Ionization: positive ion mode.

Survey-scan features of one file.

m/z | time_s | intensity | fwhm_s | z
732.736 | 1031 | 2.9e1 | 11 | -
511.497 | 1031 | 2.5e1 | 10 | -
136.023 | 1031 | 1.6e1 | 5 | -
589.409 | 1031 | 1.1e1 | 4 | -
524.513 | 1031 | 4.9e1 | 3 | -
672.635 | 1031 | 4.5e1 | 2 | -
706.725 | 1031 | 3.9e1 | 6 | -
645.605 | 1031 | 3.7e1 | 6 | -
670.622 | 1031 | 3.6e1 | 7 | -
677.681 | 1031 | 3.6e1 | 3 | -
182.191 | 1031 | 3.3e1 | 19 | -
860.605 | 1031 | 2.7e1 | 12 | -
480.440 | 1031 | 2.5e1 | 6 | -
471.331 | 1031 | 2.3e1 | 5 | -
518.465 | 1031 | 2.2e1 | 3 | -
559.378 | 1031 | 1.5e1 | 7 | -
599.649 | 1031 | 1.4e1 | 4 | -
605.573 | 1032 | 4.9e1 | 4 | -
561.518 | 1032 | 3.1e1 | 6 | -
537.519 | 1032 | 3.0e1 | 8 | -
525.518 | 1032 | 2.9e1 | 17 | -
535.492 | 1032 | 2.8e1 | 8 | -
570.478 | 1032 | 2.8e1 | 4 | -
383.285 | 1032 | 1.4e1 | 6 | -
534.498 | 1032 | 5.0e1 | 12 | -
591.551 | 1032 | 4.6e1 | 4 | -
215.125 | 1032 | 3.2e1 | 2 | -
640.569 | 1032 | 2.4e1 | 4 | -
625.525 | 1032 | 1.9e1 | 4 | -
519.461 | 1032 | 1.9e1 | 5 | -
391.283 | 1032 | 1.2e1 | 3 | -
526.530 | 1033 | 4.3e1 | 6 | -
603.560 | 1033 | 4.2e1 | 4 | -
629.582 | 1033 | 3.3e1 | 12 | -
687.637 | 1033 | 3.3e1 | 4 | -
657.612 | 1033 | 2.6e1 | 3 | -
685.647 | 1033 | 2.4e1 | 7 | -
523.500 | 1033 | 2.4e1 | 5 | -
500.511 | 1033 | 2.0e1 | 6 | -
637.826 | 1033 | 1.3e1 | 3 | -
593.584 | 1033 | 5.1e1 | 6 | -
487.360 | 1033 | 4.9e1 | 11 | -
730.713 | 1033 | 4.3e1 | 12 | -
549.515 | 1033 | 3.9e1 | 4 | -
716.684 | 1033 | 3.7e1 | 3 | -
510.493 | 1033 | 3.6e1 | 4 | -
572.527 | 1033 | 3.4e1 | 7 | -
734.791 | 1033 | 2.8e1 | 3 | -
533.472 | 1033 | 2.6e1 | 7 | -
217.104 | 1033 | 2.1e1 | 6 | -
607.426 | 1033 | 2.1e1 | 8 | -
581.465 | 1033 | 1.7e1 | 5 | -
478.443 | 1033 | 1.3e1 | 3 | -
124.089 | 1033 | 1.3e1 | 9 | -
576.906 | 1033 | 1.0e1 | 5 | -
443.325 | 1034 | 5.3e1 | 11 | -
560.517 | 1034 | 4.7e1 | 13 | -
522.497 | 1034 | 4.2e1 | 8 | -
615.557 | 1034 | 4.1e1 | 9 | -
617.577 | 1034 | 4.0e1 | 8 | -
712.678 | 1034 | 2.5e1 | 5 | -
482.453 | 1034 | 2.3e1 | 6 | -
136.021 | 1034 | 1.3e1 | 4 | -
692.685 | 1034 | 5.1e1 | 3 | -
659.633 | 1034 | 3.5e1 | 12 | -
693.703 | 1034 | 2.6e1 | 3 | -
626.561 | 1034 | 2.5e1 | 3 | -
571.485 | 1034 | 2.4e1 | 8 | -
703.697 | 1034 | 2.2e1 | 6 | -
724.680 | 1034 | 2.1e1 | 3 | -
514.533 | 1034 | 2.0e1 | 10 | -
841.801 | 1034 | 1.7e1 | 5 | -
544.484 | 1034 | 1.6e1 | 5 | -
577.543 | 1035 | 4.6e1 | 5 | -
362.931 | 1035 | 3.8e1 | 8 | -
520.486 | 1035 | 3.7e1 | 12 | -
682.627 | 1035 | 3.2e1 | 4 | -
566.888 | 1035 | 3.0e1 | 9 | -
605.897 | 1035 | 2.3e1 | 6 | -
809.859 | 1035 | 1.5e1 | 4 | -
609.623 | 1035 | 5.3e1 | 4 | -
600.539 | 1035 | 4.6e1 | 12 | -
546.499 | 1035 | 4.2e1 | 14 | -
645.594 | 1035 | 3.9e1 | 4 | -
584.611 | 1035 | 3.1e1 | 9 | -
537.923 | 1035 | 2.5e1 | 5 | -
484.484 | 1035 | 2.5e1 | 14 | -
687.654 | 1035 | 2.4e1 | 2 | -
655.594 | 1035 | 2.4e1 | 5 | -
326.880 | 1035 | 2.2e1 | 3 | -
666.811 | 1035 | 1.7e1 | 4 | -
770.713 | 1035 | 1.2e1 | 3 | -
443.330 | 1036 | 5.4e1 | 11 | -
637.641 | 1036 | 5.0e1 | 6 | -
651.652 | 1036 | 4.5e1 | 7 | -
629.570 | 1036 | 3.4e1 | 4 | -
496.490 | 1036 | 3.2e1 | 8 | -
689.664 | 1036 | 3.1e1 | 4 | -
625.529 | 1036 | 2.6e1 | 7 | -
641.590 | 1036 | 2.6e1 | 4 | -
217.107 | 1036 | 2.1e1 | 4 | -
391.287 | 1036 | 1.8e1 | 4 | -
495.468 | 1036 | 1.6e1 | 5 | -
512.515 | 1036 | 3.9e1 | 7 | -
422.335 | 1036 | 3.6e1 | 12 | -
570.600 | 1036 | 3.5e1 | 4 | -
102.128 | 1036 | 3.2e1 | 11 | -
508.490 | 1037 | 3.5e1 | 7 | -
726.678 | 1037 | 2.8e1 | 8 | 1
541.546 | 1037 | 2.3e1 | 4 | -
675.662 | 1037 | 4.8e1 | 21 | -
694.704 | 1037 | 4.2e1 | 8 | -
563.532 | 1037 | 4.2e1 | 4 | -
718.702 | 1037 | 3.4e1 | 5 | -
420.313 | 1037 | 3.3e1 | 9 | -
612.538 | 1037 | 2.9e1 | 5 | -
498.495 | 1037 | 2.8e1 | 6 | 1
673.895 | 1037 | 1.9e1 | 7 | -
508.935 | 1037 | 1.8e1 | 16 | -
491.438 | 1037 | 1.4e1 | 3 | -
462.841 | 1037 | 1.2e1 | 4 | -
105.956 | 1037 | 1.1e1 | 4 | -
672.642 | 1038 | 4.6e1 | 7 | -
706.711 | 1038 | 4.5e1 | 6 | -
734.781 | 1038 | 2.6e1 | 5 | -
634.880 | 1038 | 2.6e1 | 9 | -
560.514 | 1038 | 5.0e1 | 17 | -
577.556 | 1038 | 4.1e1 | 4 | -
732.721 | 1038 | 3.9e1 | 3 | -
661.645 | 1038 | 3.9e1 | 10 | -
496.480 | 1038 | 3.4e1 | 5 | -
720.735 | 1038 | 3.2e1 | 7 | -
512.523 | 1038 | 3.1e1 | 3 | -
455.316 | 1038 | 2.8e1 | 3 | -
705.695 | 1038 | 2.3e1 | 7 | -
521.487 | 1038 | 2.1e1 | 4 | -
507.457 | 1038 | 1.6e1 | 4 | -
331.212 | 1038 | 1.6e1 | 7 | -
838.825 | 1038 | 1.4e1 | 7 | -
759.744 | 1038 | 1.2e1 | 5 | -
602.568 | 1039 | 5.5e1 | 4 | -
401.934 | 1039 | 3.3e1 | 13 | -
355.283 | 1039 | 3.0e1 | 11 | -
555.567 | 1039 | 2.8e1 | 11 | -
667.589 | 1039 | 2.6e1 | 7 | -
480.451 | 1039 | 2.2e1 | 6 | -
471.332 | 1039 | 1.8e1 | 5 | -
257.143 | 1039 | 1.2e1 | 6 | -
579.560 | 1039 | 5.3e1 | 25 | -
651.649 | 1039 | 4.5e1 | 4 | -
615.550 | 1039 | 3.5e1 | 4 | -
655.607 | 1039 | 2.2e1 | 7 | -
511.492 | 1039 | 2.1e1 | 5 | -
102.092 | 1039 | 1.7e1 | 5 | -
452.411 | 1039 | 1.1e1 | 2 | -
362.925 | 1040 | 4.7e1 | 4 | -
700.662 | 1040 | 3.6e1 | 7 | -
586.526 | 1040 | 3.5e1 | 5 | -
304.975 | 1040 | 3.0e1 | 8 | -
326.879 | 1040 | 2.5e1 | 4 | -
575.411 | 1040 | 2.4e1 | 10 | -
332.332 | 1040 | 1.6e1 | 3 | -
170.098 | 1040 | 1.6e1 | 12 | -
841.793 | 1040 | 1.3e1 | 8 | -
666.685 | 1040 | 5.3e1 | 4 | -
678.685 | 1040 | 5.1e1 | 3 | -
469.922 | 1040 | 5.1e1 | 16 | -
583.605 | 1040 | 3.5e1 | 10 | -
657.620 | 1040 | 3.0e1 | 6 | -
680.684 | 1041 | 5.3e1 | 6 | -
129.988 | 1041 | 5.2e1 | 24 | -
704.700 | 1041 | 5.2e1 | 9 | -
597.608 | 1041 | 3.6e1 | 6 | -
714.674 | 1041 | 3.5e1 | 4 | -
539.538 | 1041 | 3.1e1 | 4 | -
668.612 | 1041 | 2.9e1 | 4 | -
542.561 | 1041 | 2.6e1 | 2 | -
640.672 | 1041 | 2.1e1 | 4 | -
768.735 | 1041 | 2.1e1 | 7 | -
509.474 | 1041 | 2.0e1 | 5 | -
764.531 | 1041 | 1.6e1 | 4 | -
702.680 | 1041 | 5.1e1 | 5 | -
649.638 | 1041 | 4.4e1 | 4 | -
656.610 | 1041 | 4.3e1 | 17 | -
566.885 | 1041 | 3.3e1 | 12 | -
572.514 | 1041 | 3.3e1 | 5 | -
531.458 | 1041 | 2.0e1 | 3 | -
750.773 | 1041 | 1.8e1 | 5 | -
766.734 | 1041 | 1.6e1 | 4 | -
747.765 | 1041 | 1.5e1 | 5 | -
743.708 | 1041 | 1.4e1 | 5 | -
644.917 | 1041 | 1.4e1 | 4 | -
510.503 | 1042 | 4.8e1 | 14 | -
546.494 | 1042 | 4.0e1 | 11 | -
399.306 | 1042 | 3.8e1 | 6 | -
627.562 | 1042 | 2.7e1 | 4 | -
492.453 | 1042 | 2.6e1 | 4 | -
685.630 | 1042 | 2.0e1 | 7 | -
456.321 | 1042 | 1.2e1 | 3 | -
565.548 | 1042 | 5.2e1 | 22 | -
534.500 | 1042 | 4.5e1 | 18 | -
569.591 | 1042 | 3.3e1 | 5 | -
523.495 | 1042 | 3.3e1 | 5 | -
102.130 | 1042 | 2.7e1 | 3 | -
480.440 | 1042 | 1.9e1 | 5 | -
748.779 | 1042 | 1.9e1 | 7 | -
673.905 | 1042 | 1.5e1 | 6 | -
806.762 | 1042 | 1.1e1 | 5 | -
553.545 | 1043 | 3.9e1 | 9 | -
730.724 | 1043 | 3.4e1 | 4 | -
498.900 | 1043 | 3.0e1 | 10 | -
715.687 | 1043 | 2.5e1 | 5 | -
557.474 | 1043 | 2.0e1 | 8 | -
569.860 | 1043 | 1.7e1 | 4 | -
543.478 | 1043 | 1.6e1 | 4 | -
173.078 | 1043 | 1.4e1 | 4 | -
574.533 | 1043 | 4.8e1 | 6 | -
656.615 | 1043 | 3.9e1 | 7 | -
599.525 | 1043 | 3.8e1 | 4 | -
684.641 | 1043 | 3.8e1 | 8 | -
691.692 | 1043 | 3.6e1 | 9 | -
716.708 | 1043 | 3.6e1 | 5 | -
729.693 | 1043 | 2.3e1 | 4 | -
197.981 | 1043 | 2.2e1 | 5 | -
259.151 | 1043 | 1.5e1 | 5 | -
505.449 | 1043 | 1.4e1 | 7 | -
548.520 | 1044 | 5.0e1 | 5 | -
673.643 | 1044 | 3.6e1 | 9 | -
494.466 | 1044 | 2.4e1 | 8 | -
507.463 | 1044 | 2.3e1 | 4 | -
634.870 | 1044 | 2.2e1 | 4 | -
768.754 | 1044 | 1.9e1 | 4 | -
802.812 | 1044 | 1.9e1 | 3 | -
687.527 | 1044 | 1.7e1 | 5 | -
571.597 | 1044 | 1.5e1 | 3 | -
619.590 | 1044 | 5.1e1 | 6 | -
623.434 | 1044 | 4.6e1 | 6 | -
657.606 | 1044 | 2.6e1 | 14 | -
533.483 | 1044 | 2.4e1 | 4 | -
589.540 | 1045 | 4.9e1 | 12 | -
615.562 | 1045 | 4.2e1 | 11 | -
546.506 | 1045 | 4.1e1 | 7 | -
598.611 | 1045 | 3.6e1 | 2 | -
559.485 | 1045 | 2.8e1 | 9 | -
528.551 | 1045 | 2.0e1 | 13 | -
633.613 | 1045 | 5.2e1 | 14 | -
642.593 | 1045 | 4.6e1 | 5 | -
512.513 | 1045 | 3.9e1 | 16 | -
718.712 | 1045 | 3.8e1 | 7 | -
569.577 | 1045 | 3.6e1 | 10 | -
712.664 | 1045 | 3.1e1 | 4 | -
667.709 | 1045 | 1.9e1 | 5 | -
490.444 | 1045 | 1.3e1 | 4 | -
563.523 | 1046 | 3.9e1 | 11 | -
1022.651 | 1046 | 3.3e1 | 8 | -
535.497 | 1046 | 2.7e1 | 6 | -
498.496 | 1046 | 2.7e1 | 7 | -
692.700 | 1046 | 5.3e1 | 14 | -
621.617 | 1046 | 5.2e1 | 23 | -
625.651 | 1046 | 4.3e1 | 3 | -
560.523 | 1046 | 4.1e1 | 6 | -
823.549 | 1046 | 3.7e1 | 15 | -
549.515 | 1046 | 3.1e1 | 4 | -
573.505 | 1046 | 2.8e1 | 6 | -
561.510 | 1046 | 2.5e1 | 4 | -
625.524 | 1046 | 2.2e1 | 5 | -
707.506 | 1046 | 1.6e1 | 4 | -
470.470 | 1046 | 1.3e1 | 6 | -
585.618 | 1046 | 1.1e1 | 4 | -
621.607 | 1047 | 5.3e1 | 4 | -
129.989 | 1047 | 4.7e1 | 25 | -
649.640 | 1047 | 4.4e1 | 4 | -
526.531 | 1047 | 4.4e1 | 12 | -
617.568 | 1047 | 4.2e1 | 7 | -
611.638 | 1047 | 3.0e1 | 4 | -
719.731 | 1047 | 1.7e1 | 6 | -
522.501 | 1047 | 4.9e1 | 17 | -
704.693 | 1047 | 4.6e1 | 4 | -
715.689 | 1047 | 2.4e1 | 8 | -
686.656 | 1048 | 5.0e1 | 6 | -
600.548 | 1048 | 4.7e1 | 7 | -
559.496 | 1048 | 3.8e1 | 8 | -
631.589 | 1048 | 3.8e1 | 8 | -
756.739 | 1048 | 1.9e1 | 3 | -
623.628 | 1048 | 5.5e1 | 22 | -
603.555 | 1048 | 5.0e1 | 22 | -
647.632 | 1048 | 4.4e1 | 25 | -
572.506 | 1048 | 3.7e1 | 8 | -
558.494 | 1048 | 3.5e1 | 5 | -
741.873 | 1048 | 2.2e1 | 5 | -
717.710 | 1048 | 2.2e1 | 6 | -
683.643 | 1048 | 2.1e1 | 6 | -
304.304 | 1048 | 1.3e1 | 3 | -
257.135 | 1048 | 1.1e1 | 4 | -
575.521 | 1049 | 4.2e1 | 8 | -
537.510 | 1049 | 3.7e1 | 25 | -
544.480 | 1049 | 2.7e1 | 8 | -
419.320 | 1049 | 2.6e1 | 7 | -
533.470 | 1049 | 1.9e1 | 5 | -
574.536 | 1049 | 4.9e1 | 10 | -
1022.643 | 1049 | 4.1e1 | 4 | -
732.743 | 1049 | 3.7e1 | 4 | -
572.516 | 1049 | 3.3e1 | 7 | -
599.514 | 1049 | 3.3e1 | 5 | -
570.594 | 1049 | 3.1e1 | 4 | -
422.346 | 1049 | 2.1e1 | 4 | -
326.874 | 1049 | 2.0e1 | 3 | -
236.981 | 1049 | 1.7e1 | 7 | -
870.781 | 1049 | 1.6e1 | 4 | -
579.557 | 1050 | 5.1e1 | 5 | -
524.514 | 1050 | 5.0e1 | 7 | -
628.581 | 1050 | 4.9e1 | 15 | -
536.511 | 1050 | 4.8e1 | 12 | -
601.547 | 1050 | 3.7e1 | 6 | -
716.687 | 1050 | 3.5e1 | 7 | -
617.585 | 1050 | 3.5e1 | 5 | -
643.588 | 1050 | 3.4e1 | 12 | -
492.444 | 1050 | 2.5e1 | 4 | -
658.618 | 1050 | 5.4e1 | 6 | -
273.168 | 1050 | 4.9e1 | 3 | -
637.645 | 1050 | 4.6e1 | 7 | -
563.531 | 1050 | 4.3e1 | 3 | -
714.689 | 1050 | 3.8e1 | 9 | -
469.921 | 1050 | 3.8e1 | 3 | -
710.632 | 1050 | 2.5e1 | 4 | -
511.516 | 1050 | 2.0e1 | 4 | -
482.460 | 1050 | 2.0e1 | 4 | -
505.456 | 1050 | 1.7e1 | 6 | -
706.709 | 1051 | 5.2e1 | 10 | -
651.660 | 1051 | 5.1e1 | 10 | -
686.647 | 1051 | 4.4e1 | 10 | -
575.540 | 1051 | 3.5e1 | 5 | -
665.675 | 1051 | 3.4e1 | 4 | -
600.540 | 1051 | 3.2e1 | 6 | -
625.648 | 1051 | 3.1e1 | 8 | -
705.692 | 1051 | 2.9e1 | 6 | -
730.718 | 1051 | 2.8e1 | 6 | -
533.482 | 1051 | 2.6e1 | 5 | -
528.537 | 1051 | 2.4e1 | 3 | -
598.500 | 1051 | 1.7e1 | 4 | -
670.622 | 1051 | 4.0e1 | 17 | -
684.641 | 1051 | 3.6e1 | 8 | -
639.659 | 1051 | 3.4e1 | 7 | -
585.511 | 1051 | 2.6e1 | 8 | -
703.684 | 1051 | 2.5e1 | 4 | -
545.483 | 1051 | 2.4e1 | 11 | -
514.532 | 1051 | 2.3e1 | 8 | -
462.861 | 1051 | 1.8e1 | 4 | -
644.917 | 1051 | 1.2e1 | 4 | -
529.565 | 1051 | 1.1e1 | 4 | -
591.562 | 1052 | 5.3e1 | 8 | -
565.545 | 1052 | 4.6e1 | 4 | -
633.598 | 1052 | 4.5e1 | 9 | -
587.523 | 1052 | 3.5e1 | 5 | -
304.971 | 1052 | 3.2e1 | 6 | -
496.481 | 1052 | 2.7e1 | 5 | -
555.573 | 1052 | 2.5e1 | 5 | -
508.925 | 1052 | 2.1e1 | 7 | -
147.933 | 1052 | 1.2e1 | 6 | -
654.638 | 1052 | 4.3e1 | 4 | -
642.585 | 1052 | 4.3e1 | 7 | -
700.678 | 1052 | 3.7e1 | 12 | -
597.621 | 1052 | 3.3e1 | 10 | -
702.868 | 1052 | 2.6e1 | 11 | -
427.296 | 1052 | 2.3e1 | 10 | -
525.517 | 1052 | 2.3e1 | 6 | -
1221.766 | 1052 | 2.2e1 | 5 | -
677.667 | 1053 | 3.5e1 | 7 | -
571.490 | 1053 | 2.9e1 | 10 | -
530.848 | 1053 | 2.1e1 | 13 | -
733.714 | 1053 | 1.8e1 | 7 | -
500.517 | 1053 | 1.8e1 | 5 | -
581.584 | 1053 | 4.5e1 | 4 | -
551.530 | 1053 | 3.8e1 | 10 | -
182.191 | 1053 | 3.5e1 | 15 | -
528.548 | 1053 | 3.3e1 | 5 | -
598.610 | 1053 | 3.3e1 | 3 | -
730.708 | 1053 | 3.1e1 | 4 | -
720.728 | 1053 | 3.0e1 | 3 | -
728.706 | 1053 | 2.8e1 | 4 | -
523.500 | 1053 | 2.6e1 | 6 | -
655.588 | 1053 | 2.1e1 | 3 | -
259.150 | 1053 | 1.5e1 | 5 | -
583.503 | 1053 | 1.4e1 | 6 | -
575.399 | 1053 | 1.3e1 | 4 | -
702.690 | 1054 | 4.5e1 | 4 | -
570.583 | 1054 | 3.9e1 | 4 | -
686.666 | 1054 | 3.5e1 | 3 | -
549.510 | 1054 | 3.3e1 | 6 | -
508.479 | 1054 | 2.8e1 | 7 | -
691.693 | 1054 | 2.4e1 | 4 | -
537.919 | 1054 | 2.1e1 | 4 | -
740.706 | 1054 | 1.6e1 | 4 | -
1222.748 | 1054 | 1.6e1 | 5 | -
490.425 | 1054 | 1.5e1 | 8 | -
170.098 | 1054 | 1.5e1 | 6 | -
440.941 | 1054 | 1.1e1 | 5 | -
526.532 | 1054 | 4.4e1 | 15 | -
560.505 | 1054 | 3.8e1 | 4 | -
186.148 | 1054 | 3.7e1 | 6 | -
